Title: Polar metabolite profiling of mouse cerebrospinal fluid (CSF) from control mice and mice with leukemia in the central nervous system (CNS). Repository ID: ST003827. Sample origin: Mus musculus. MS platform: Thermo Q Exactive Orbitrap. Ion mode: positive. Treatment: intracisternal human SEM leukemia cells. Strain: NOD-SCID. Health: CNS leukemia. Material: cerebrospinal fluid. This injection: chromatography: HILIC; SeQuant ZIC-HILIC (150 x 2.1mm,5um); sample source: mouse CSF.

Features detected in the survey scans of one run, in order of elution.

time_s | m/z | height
696 | 358.097 | 3.9e5
696 | 452.102 | 2.4e5
696 | 250.055 | 2.1e5
696 | 181.046 | 2.0e5
696 | 349.123 | 1.7e5
696 | 124.112 | 1.6e5
696 | 87.055 | 1.5e5
698 | 386.128 | 3.4e5
699 | 289.066 | 2.6e5
699 | 170.092 | 2.0e5
699 | 144.157 | 1.9e5
701 | 377.070 | 3.7e5
701 | 361.087 | 3.4e5
701 | 189.050 | 2.8e5
701 | 429.113 | 2.6e5
701 | 207.097 | 2.1e5
701 | 363.053 | 2.0e5
701 | 143.039 | 1.7e5
701 | 169.060 | 1.5e5
701 | 470.113 | 1.5e5
701 | 355.134 | 1.4e5
702 | 346.087 | 4.0e5
702 | 298.187 | 2.7e5
704 | 469.128 | 1.6e5
706 | 245.113 | 1.9e6
706 | 249.107 | 1.6e6
706 | 309.128 | 1.4e6
706 | 342.138 | 1.3e6
706 | 277.102 | 9.7e5
706 | 263.123 | 7.2e5
706 | 219.097 | 6.9e5
706 | 383.092 | 5.6e5
706 | 233.113 | 4.3e5
706 | 217.081 | 3.6e5
706 | 446.092 | 3.4e5
706 | 445.038 | 2.8e5
706 | 274.091 | 2.8e5
706 | 214.034 | 2.7e5
706 | 243.097 | 2.6e5
706 | 212.103 | 2.6e5
706 | 194.092 | 2.5e5
706 | 214.118 | 2.4e5
706 | 360.053 | 2.4e5
706 | 353.081 | 2.1e5
706 | 187.180 | 2.1e5
706 | 211.019 | 2.0e5
706 | 428.081 | 1.8e5
706 | 434.128 | 1.8e5
706 | 488.103 | 1.7e5
706 | 154.097 | 1.6e5
706 | 387.103 | 1.6e5
707 | 287.037 | 5.4e5
707 | 225.071 | 4.5e5
707 | 260.039 | 4.2e5
707 | 274.066 | 3.2e5
707 | 416.081 | 2.5e5
707 | 268.065 | 2.3e5
707 | 174.997 | 2.2e5
707 | 410.092 | 2.0e5
707 | 339.102 | 1.9e5
707 | 252.071 | 1.8e5
707 | 270.060 | 1.8e5
707 | 447.074 | 1.6e5
709 | 216.050 | 1.6e6
709 | 282.081 | 1.0e6
709 | 271.055 | 7.9e5
709 | 320.060 | 7.1e5
709 | 171.028 | 6.9e5
709 | 238.092 | 4.5e5
709 | 229.034 | 4.0e5
709 | 359.059 | 3.1e5
709 | 317.060 | 3.1e5
709 | 430.096 | 2.9e5
709 | 437.091 | 2.7e5
709 | 243.060 | 2.5e5
709 | 321.035 | 2.3e5
709 | 172.024 | 2.3e5
709 | 314.050 | 2.2e5
709 | 226.080 | 2.1e5
709 | 200.103 | 1.6e5
709 | 286.139 | 1.6e5
709 | 484.128 | 1.5e5
709 | 255.061 | 1.5e5
710 | 322.076 | 1.7e6
710 | 443.051 | 9.6e5
710 | 384.113 | 8.4e5
710 | 124.041 | 6.2e5
710 | 190.034 | 6.0e5
710 | 365.118 | 5.7e5
710 | 356.081 | 4.2e5
710 | 465.033 | 3.6e5
710 | 313.066 | 3.5e5
710 | 434.092 | 3.4e5
710 | 323.045 | 3.0e5
710 | 405.065 | 2.8e5
710 | 185.184 | 2.4e5
710 | 312.071 | 2.2e5
710 | 169.060 | 1.8e5
710 | 308.060 | 1.7e5
710 | 500.160 | 1.6e5
